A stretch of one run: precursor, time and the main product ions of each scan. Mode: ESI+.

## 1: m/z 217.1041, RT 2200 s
strong (>30%): 199.1128 217.1063
medium (5-30%): 80.9540 120.0813 129.0733
weak (<5%): 91.0575

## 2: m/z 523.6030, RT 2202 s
strong (>30%): 523.6060
medium (5-30%): 441.8184
weak (<5%): 174.0129

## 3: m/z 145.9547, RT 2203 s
strong (>30%): 59.9334
medium (5-30%): 51.0244 57.9365 60.9428 81.0351 91.0568 99.0990 100.9547 100.9608
weak (<5%): 60.9371

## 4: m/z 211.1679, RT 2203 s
strong (>30%): 154.0835 182.0614 183.0845 184.0887
medium (5-30%): 70.0656

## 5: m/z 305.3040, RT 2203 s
strong (>30%): 213.2403 305.3072
medium (5-30%): 58.0639 65.0427 91.0518 212.2240
weak (<5%): 91.0601 113.0599

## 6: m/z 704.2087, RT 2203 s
strong (>30%): 223.0600 268.9944 281.0584 341.0131 342.0232 355.0670 357.0731 371.1067 372.1110 373.1145 430.0900 431.0841 447.1231
medium (5-30%): 208.0349 297.0781 343.0253 355.0569 373.0919

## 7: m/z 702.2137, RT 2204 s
strong (>30%): 266.9950 281.0477 341.0192 355.0706 371.1045 429.0871
medium (5-30%): 73.0503 207.0318 223.0685 297.0857 340.9988 371.0753 445.1151
weak (<5%): 147.0664 149.0399 149.0528 265.0229 445.1357

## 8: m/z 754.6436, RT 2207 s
strong (>30%): 754.6391
medium (5-30%): 256.8179 453.3320 591.7288
weak (<5%): 104.1124

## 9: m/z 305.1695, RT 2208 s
strong (>30%): 91.0550 92.0615 155.0933 213.2417
medium (5-30%): 58.0694 213.2322

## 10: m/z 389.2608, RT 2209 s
strong (>30%): 251.9742 267.9905 356.0650
medium (5-30%): 73.0476 249.9806 250.9712 266.9889 267.0051 268.0065 282.0423

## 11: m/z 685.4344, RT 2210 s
strong (>30%): 341.0226 430.0951 685.4299
medium (5-30%): 147.0690 207.0242 207.0407 208.0333 221.0813 222.0893 267.9894 281.0506 342.0003 342.0259 356.0665 356.0837 401.9821 429.0810 429.0931

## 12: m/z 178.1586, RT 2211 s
strong (>30%): 162.0397 178.1611
medium (5-30%): 65.0405 66.0528 88.0188 91.0595 108.0015 119.0419 134.0988 149.0269 163.0514
weak (<5%): 120.0866

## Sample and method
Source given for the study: vinegar
Mass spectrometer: Agilent 5977B,  TripleTOF5600
Material: commercial vinegar
Study: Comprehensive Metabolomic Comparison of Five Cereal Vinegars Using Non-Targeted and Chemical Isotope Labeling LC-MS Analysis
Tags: GC-MS, LC-MS
Accession: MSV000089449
